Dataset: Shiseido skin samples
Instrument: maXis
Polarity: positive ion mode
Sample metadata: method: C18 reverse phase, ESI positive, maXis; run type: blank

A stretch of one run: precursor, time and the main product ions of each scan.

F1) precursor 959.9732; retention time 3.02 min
```text
959.9697: 100%
958.0201: 11%
957.9771: 6%
941.4831: 7%
882.7482: 7%
874.2034: 14%
852.2609: 13%
829.5971: 1%
828.7049: 8%
788.4131: 10%
769.9861: 11%
733.6320: 11%
696.7180: 6%
677.9623: 7%
671.6939: 10%
614.7198: 9%
608.8677: 5%
564.8465: 8%
359.7839: 4%
```

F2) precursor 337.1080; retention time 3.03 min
```text
337.1048: 100%
335.2493: 24%
335.2182: 14%
330.8977: 27%
279.1011: 16%
278.9138: 28%
276.1577: 19%
275.9700: 11%
243.9719: 22%
238.8647: 10%
236.8688: 6%
230.9259: 24%
173.1532: 31%
157.0452: 18%
```

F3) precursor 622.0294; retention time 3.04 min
```text
622.0327: 100%
618.4849: 20%
595.7235: 14%
577.1825: 16%
566.7835: 21%
565.9561: 17%
539.9973: 16%
534.0985: 20%
527.7963: 13%
525.3114: 15%
478.0257: 17%
428.8300: 23%
410.8338: 15%
408.3460: 17%
395.9629: 17%
393.9657: 18%
374.8184: 16%
360.3934: 14%
292.9311: 13%
292.9008: 16%
289.9408: 18%
209.0480: 17%
```

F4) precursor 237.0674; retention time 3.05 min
```text
237.0712: 100%
226.9423: 5%
220.1284: 39%
219.0548: 70%
219.0219: 32%
151.0919: 34%
```

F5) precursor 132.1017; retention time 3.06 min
```text
132.1042: 92%
124.9828: 24%
113.9663: 100%
87.1007: 27%
86.0959: 42%
```

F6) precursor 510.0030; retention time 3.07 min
```text
508.1673: 22%
508.0066: 27%
507.4927: 100%
499.1546: 16%
498.5032: 29%
484.7964: 21%
480.9903: 15%
442.8824: 16%
439.8077: 16%
428.7931: 14%
409.3178: 14%
405.8647: 29%
392.8207: 14%
381.8168: 17%
372.8345: 20%
371.8825: 15%
350.1233: 21%
334.8943: 15%
330.8781: 20%
301.9182: 17%
247.9287: 16%
95.0114: 28%
```

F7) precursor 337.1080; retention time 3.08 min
```text
335.2217: 53%
321.2783: 44%
317.2125: 82%
308.9007: 51%
307.9460: 100%
300.9727: 31%
152.1014: 53%
131.9766: 73%
```

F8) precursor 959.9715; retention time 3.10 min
```text
957.9698: 86%
941.4788: 56%
922.6275: 35%
904.6116: 49%
807.7057: 95%
789.9999: 100%
753.0196: 53%
738.7474: 77%
724.7073: 57%
628.8419: 55%
496.9518: 63%
376.4584: 90%
367.1624: 20%
```

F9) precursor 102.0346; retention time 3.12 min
```text
99.5646: 6%
99.5313: 87%
84.9634: 100%
```

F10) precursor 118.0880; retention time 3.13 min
```text
118.0869: 100%
100.0268: 13%
97.5342: 12%
```

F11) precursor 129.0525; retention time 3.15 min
```text
129.0524: 100%
114.0433: 24%
92.9874: 16%
```

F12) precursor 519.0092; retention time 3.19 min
```text
516.5016: 19%
516.2946: 21%
507.9965: 64%
507.4989: 100%
498.5006: 84%
487.3482: 15%
451.4925: 30%
442.7816: 15%
436.7913: 18%
429.8561: 16%
416.8295: 21%
412.8237: 19%
404.8451: 21%
404.4781: 16%
402.3770: 20%
399.3518: 16%
321.9322: 14%
320.9097: 22%
320.8837: 29%
267.0721: 16%
166.0246: 19%
150.9646: 25%
```

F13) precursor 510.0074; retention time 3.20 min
```text
507.4971: 100%
505.2034: 16%
498.4879: 46%
479.8086: 19%
451.4705: 16%
431.9477: 15%
429.8487: 26%
376.9053: 16%
368.9639: 26%
367.8192: 18%
359.8678: 18%
352.9281: 12%
342.9102: 16%
339.9064: 21%
321.9232: 15%
320.9413: 18%
274.8902: 14%
258.9492: 23%
249.9333: 17%
249.8707: 23%
245.9352: 22%
95.0135: 22%
```

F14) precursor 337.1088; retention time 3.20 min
```text
335.2888: 15%
327.8822: 100%
311.8776: 95%
310.9126: 73%
276.9222: 95%
259.0224: 85%
173.2048: 90%
84.9751: 20%
```

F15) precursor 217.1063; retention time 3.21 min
```text
217.1034: 100%
200.2012: 3%
200.0038: 6%
176.0244: 4%
174.9728: 7%
163.1164: 3%
157.0758: 2%
```

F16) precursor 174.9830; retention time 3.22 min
```text
174.9795: 100%
156.9817: 9%
```

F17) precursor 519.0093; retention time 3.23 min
```text
516.5400: 22%
508.5117: 26%
507.9924: 21%
507.4996: 100%
504.6588: 20%
500.4676: 25%
498.9829: 19%
498.4964: 84%
491.1409: 14%
484.8377: 17%
472.8474: 23%
464.3537: 33%
454.8170: 18%
433.8213: 39%
432.7274: 14%
422.3110: 25%
377.9090: 23%
369.8794: 20%
284.8927: 41%
250.8852: 31%
229.9199: 18%
207.0538: 18%
```

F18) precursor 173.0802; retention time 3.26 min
```text
173.0799: 100%
156.9729: 8%
151.9791: 11%
150.0165: 19%
149.9435: 9%
141.9491: 13%
116.0562: 20%
```

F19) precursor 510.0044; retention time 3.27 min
```text
507.8246: 13%
507.4905: 53%
498.9922: 26%
498.4945: 100%
483.0114: 15%
473.8234: 16%
446.8606: 20%
444.8401: 32%
441.8176: 19%
438.3494: 20%
420.8469: 19%
413.4002: 12%
399.8407: 20%
395.4793: 19%
376.8960: 13%
371.8810: 16%
356.8547: 13%
338.8330: 15%
321.9372: 12%
272.9519: 21%
209.0648: 14%
191.0607: 25%
```

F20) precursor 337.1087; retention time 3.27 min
```text
335.1733: 12%
320.9330: 91%
320.3077: 100%
318.1976: 51%
312.9357: 46%
308.9156: 62%
308.8865: 56%
296.9513: 78%
291.9995: 75%
195.1218: 49%
```

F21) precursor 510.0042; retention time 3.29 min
```text
510.0070: 20%
507.4985: 100%
506.8333: 16%
499.8300: 24%
498.5009: 17%
480.5027: 23%
463.3858: 17%
456.8828: 18%
436.8163: 20%
431.9407: 15%
414.9617: 19%
409.7844: 23%
405.3329: 18%
379.2070: 24%
362.8104: 15%
343.8018: 16%
338.8765: 15%
321.9307: 17%
263.0777: 20%
241.0009: 14%
186.9883: 24%
168.9780: 34%
```

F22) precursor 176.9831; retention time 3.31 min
```text
167.0009: 36%
152.9025: 75%
127.0459: 81%
106.9897: 100%
```

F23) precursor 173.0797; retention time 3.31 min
```text
173.0799: 100%
156.9849: 7%
156.9616: 5%
149.9427: 11%
```

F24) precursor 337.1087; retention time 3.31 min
```text
321.0760: 44%
318.8965: 81%
318.8026: 49%
316.9010: 58%
315.2782: 43%
309.1464: 53%
308.9369: 20%
302.8660: 67%
261.7165: 21%
211.0298: 100%
209.0758: 63%
101.0614: 78%
```

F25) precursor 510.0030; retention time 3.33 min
```text
508.5020: 11%
507.9966: 21%
507.5588: 8%
507.5000: 100%
501.7821: 7%
499.0734: 10%
499.0008: 7%
498.4911: 11%
486.3743: 7%
473.3320: 6%
470.8525: 9%
462.8878: 10%
457.3168: 7%
438.8120: 6%
429.8591: 10%
410.9886: 7%
408.9899: 6%
395.4883: 7%
377.9835: 11%
336.4109: 6%
295.0202: 7%
223.0965: 7%
```

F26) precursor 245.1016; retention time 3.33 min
```text
245.0982: 100%
209.9249: 6%
205.0110: 14%
```

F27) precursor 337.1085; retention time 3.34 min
```text
337.1053: 100%
335.0611: 8%
331.2150: 24%
330.3811: 25%
323.9243: 16%
320.8997: 32%
319.2930: 32%
317.9309: 16%
312.9287: 6%
312.9032: 17%
307.9454: 24%
297.9002: 18%
297.0387: 20%
268.9535: 18%
233.9018: 21%
```

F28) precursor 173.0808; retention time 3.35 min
```text
173.0788: 100%
156.9714: 34%
148.9744: 14%
142.9832: 23%
133.9824: 10%
```

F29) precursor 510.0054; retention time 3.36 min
```text
508.3358: 9%
508.0026: 31%
507.4937: 100%
498.4955: 22%
498.3655: 11%
483.1731: 13%
475.7880: 10%
466.9109: 8%
462.9713: 11%
457.7910: 13%
454.7903: 8%
453.9507: 17%
453.7659: 8%
441.8747: 8%
427.5087: 8%
407.8631: 15%
405.0761: 14%
395.4869: 9%
393.0414: 17%
361.9553: 9%
324.8778: 10%
245.9390: 11%
```

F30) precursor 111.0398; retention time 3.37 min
```text
100.0321: 93%
97.0251: 100%
90.9370: 15%
88.0211: 27%
77.9999: 63%
74.9754: 78%
```

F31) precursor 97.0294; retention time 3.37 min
```text
87.3223: 20%
79.0182: 100%
```

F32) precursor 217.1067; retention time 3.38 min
```text
217.1046: 100%
199.1856: 2%
198.9733: 8%
167.0419: 8%
157.0819: 11%
```

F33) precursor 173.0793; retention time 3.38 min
```text
173.0760: 100%
158.8929: 5%
150.0179: 52%
149.9435: 19%
142.0631: 27%
138.9666: 14%
109.1002: 23%
83.9303: 18%
```

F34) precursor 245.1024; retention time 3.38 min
```text
243.1336: 100%
227.9364: 62%
227.1844: 67%
```

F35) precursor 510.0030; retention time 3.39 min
```text
507.9615: 16%
507.5001: 100%
506.9624: 23%
498.9933: 51%
498.4978: 76%
490.8450: 18%
480.4792: 22%
474.4104: 22%
472.9557: 19%
457.1803: 34%
451.9601: 14%
359.8663: 30%
359.8138: 20%
356.8570: 31%
350.9692: 16%
345.3503: 27%
339.9384: 30%
337.8839: 27%
321.9201: 27%
256.8535: 27%
248.9176: 19%
247.9293: 15%
```

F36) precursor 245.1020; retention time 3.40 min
```text
245.1002: 100%
219.0272: 11%
187.0900: 10%
```

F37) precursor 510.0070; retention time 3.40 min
```text
507.4971: 100%
505.5677: 28%
504.2772: 16%
500.4734: 25%
498.9870: 22%
498.5045: 27%
480.4724: 25%
472.3107: 33%
454.9420: 18%
453.9395: 19%
395.9776: 21%
395.4823: 33%
392.1476: 19%
387.0895: 24%
380.8773: 19%
342.9169: 38%
325.2355: 17%
323.8523: 40%
285.8846: 24%
275.8603: 22%
229.9484: 22%
211.0710: 15%
```

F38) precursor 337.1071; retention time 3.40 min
```text
337.1057: 100%
335.0271: 34%
319.0491: 24%
318.8985: 25%
316.9156: 16%
305.9307: 11%
302.8610: 36%
299.8914: 7%
299.7675: 6%
299.2039: 8%
294.8945: 17%
266.0168: 20%
252.9652: 23%
246.8938: 21%
242.9166: 28%
212.9575: 30%
139.1447: 22%
```

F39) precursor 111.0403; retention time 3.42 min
```text
92.9814: 17%
88.0228: 100%
79.0163: 54%
```

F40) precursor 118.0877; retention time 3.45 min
```text
118.0884: 100%
106.5002: 15%
```

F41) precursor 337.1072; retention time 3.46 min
```text
337.1038: 100%
335.1562: 14%
335.1317: 8%
332.1728: 15%
329.8777: 22%
328.8781: 25%
297.0259: 3%
294.9187: 18%
291.9200: 17%
282.9083: 16%
282.8853: 20%
279.0430: 15%
274.9012: 13%
269.8776: 24%
268.9275: 8%
226.0766: 9%
223.9701: 4%
207.0568: 13%
200.0052: 13%
```

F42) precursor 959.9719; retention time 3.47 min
```text
959.9719: 100%
957.8835: 3%
949.9573: 10%
929.6056: 17%
929.4513: 8%
922.0096: 13%
917.5962: 4%
908.8897: 7%
849.6843: 11%
844.3326: 11%
833.1446: 14%
826.7629: 5%
740.7045: 14%
727.2062: 12%
675.2522: 11%
671.9117: 15%
541.6756: 8%
533.7282: 16%
488.7120: 14%
430.8777: 8%
348.9730: 9%
```

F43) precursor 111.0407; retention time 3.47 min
```text
88.0218: 100%
74.9743: 18%
```

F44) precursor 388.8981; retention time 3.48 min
```text
388.8932: 100%
387.2696: 11%
387.2327: 23%
386.8897: 13%
377.8753: 16%
370.8794: 36%
368.8814: 19%
352.8673: 16%
351.8531: 18%
336.3166: 26%
334.8579: 18%
320.8860: 16%
314.8741: 10%
310.9070: 18%
310.3432: 5%
292.9027: 25%
286.8848: 21%
280.9403: 29%
267.0282: 25%
173.0513: 25%
```

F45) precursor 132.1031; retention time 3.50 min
```text
132.1042: 100%
115.9660: 34%
113.9639: 75%
```

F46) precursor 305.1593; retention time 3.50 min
```text
305.1578: 100%
299.9211: 11%
274.9554: 9%
270.9256: 8%
268.1173: 8%
267.9037: 11%
113.0584: 11%
```

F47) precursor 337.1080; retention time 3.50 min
```text
337.1073: 100%
320.8886: 25%
318.9650: 20%
314.9229: 20%
311.8754: 13%
308.9118: 7%
304.9327: 4%
276.9330: 16%
271.8771: 17%
256.8829: 18%
240.2383: 7%
230.0828: 16%
194.9213: 18%
```

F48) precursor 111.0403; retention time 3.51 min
```text
108.0200: 5%
99.0152: 55%
96.0069: 13%
88.0253: 100%
87.0022: 29%
74.9736: 23%
```

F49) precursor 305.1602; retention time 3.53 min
```text
305.1617: 100%
303.1840: 11%
303.1005: 10%
291.2304: 7%
275.1488: 12%
191.0129: 11%
157.0514: 9%
115.1137: 10%
```

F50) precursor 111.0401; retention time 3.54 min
```text
109.0293: 11%
100.0318: 44%
99.0114: 35%
97.0288: 100%
95.9378: 30%
88.0592: 6%
88.0240: 33%
```

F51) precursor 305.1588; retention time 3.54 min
```text
305.1604: 100%
303.1344: 7%
293.1673: 8%
289.0131: 16%
283.0959: 14%
262.9174: 12%
260.0984: 7%
211.0598: 14%
209.0648: 12%
193.0553: 12%
91.0526: 15%
```

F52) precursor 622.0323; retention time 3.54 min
```text
622.0306: 100%
586.8965: 14%
584.4446: 26%
534.8065: 15%
533.8508: 15%
495.8412: 19%
476.0040: 17%
467.8289: 15%
464.9421: 19%
464.9026: 22%
456.8820: 27%
448.8719: 15%
437.8506: 23%
429.3311: 18%
394.9647: 19%
331.9513: 14%
309.9583: 20%
288.9334: 14%
263.0378: 15%
252.8960: 15%
245.9319: 32%
243.9483: 14%
```

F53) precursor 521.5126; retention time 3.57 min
```text
519.9979: 18%
509.9865: 10%
508.5087: 15%
507.9960: 10%
507.4955: 100%
499.5116: 14%
498.5027: 45%
460.8334: 22%
451.9762: 15%
403.8381: 16%
393.7701: 15%
377.9897: 13%
362.8011: 16%
358.8870: 13%
351.9962: 11%
350.0181: 17%
342.8255: 17%
332.8214: 24%
311.9623: 11%
310.9796: 10%
218.9609: 10%
157.0776: 18%
```

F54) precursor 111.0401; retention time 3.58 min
```text
100.0264: 5%
97.0304: 59%
88.0253: 100%
78.1141: 17%
```

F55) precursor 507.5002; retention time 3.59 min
```text
507.4997: 100%
504.9541: 13%
498.4893: 20%
497.5026: 16%
489.8986: 12%
480.4555: 15%
479.8261: 16%
466.8244: 13%
460.4451: 17%
453.9608: 21%
448.8662: 13%
447.9555: 13%
442.9997: 11%
416.9662: 14%
411.8536: 14%
348.9850: 18%
339.9744: 14%
316.8540: 14%
312.8645: 21%
249.0015: 17%
248.9123: 19%
236.8571: 14%
```

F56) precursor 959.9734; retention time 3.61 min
```text
959.9609: 100%
940.9766: 15%
923.0085: 4%
921.0864: 12%
902.0573: 19%
901.9970: 13%
890.0893: 8%
828.6423: 6%
789.9824: 17%
732.1592: 16%
562.7098: 18%
440.7798: 16%
349.2497: 10%
```

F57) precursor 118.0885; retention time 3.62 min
```text
118.0857: 100%
100.9951: 18%
84.9604: 16%
```

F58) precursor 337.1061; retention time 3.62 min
```text
337.1051: 100%
335.2170: 11%
318.9099: 10%
308.9060: 11%
294.0356: 7%
290.8871: 4%
282.8871: 10%
277.8599: 8%
273.8867: 15%
226.0632: 7%
224.8907: 17%
```

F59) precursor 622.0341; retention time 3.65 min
```text
622.0248: 100%
534.7617: 10%
525.7408: 13%
506.8141: 10%
498.2955: 11%
478.9914: 9%
474.7092: 11%
459.0331: 11%
430.8622: 14%
427.7452: 16%
426.4305: 15%
419.9655: 12%
413.9698: 10%
408.3683: 13%
390.3470: 11%
330.8587: 19%
312.9107: 13%
311.2087: 9%
310.9010: 9%
274.9341: 12%
252.9124: 20%
227.9274: 16%
```

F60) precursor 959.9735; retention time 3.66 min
```text
950.4659: 56%
902.0048: 74%
858.6218: 36%
854.3190: 64%
825.9879: 59%
824.5606: 100%
816.8160: 41%
796.6758: 61%
795.6439: 56%
791.6400: 61%
786.6757: 78%
770.6624: 59%
764.7356: 62%
699.7439: 64%
690.7900: 80%
673.7112: 88%
615.1438: 19%
516.7630: 94%
417.9238: 61%
```

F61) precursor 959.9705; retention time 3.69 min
```text
959.9739: 100%
958.0035: 7%
934.0505: 4%
931.5609: 12%
908.9218: 3%
898.6006: 7%
848.7000: 7%
840.6758: 18%
825.9633: 9%
818.6107: 10%
777.6380: 13%
763.1273: 17%
752.9139: 7%
725.7245: 10%
722.7009: 11%
483.0127: 15%
```

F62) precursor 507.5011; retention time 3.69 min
```text
507.5010: 100%
498.4851: 60%
496.8090: 33%
487.0370: 30%
459.3456: 40%
451.4896: 24%
450.5423: 35%
394.7992: 23%
391.0432: 24%
388.9010: 36%
385.9991: 49%
378.9517: 24%
363.7891: 28%
362.8394: 25%
355.1374: 27%
352.8884: 26%
333.8627: 26%
324.8502: 25%
248.9147: 28%
226.9170: 28%
137.0115: 39%
89.0600: 31%
```

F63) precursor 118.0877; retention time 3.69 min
```text
118.0858: 100%
118.0330: 20%
117.9840: 13%
```
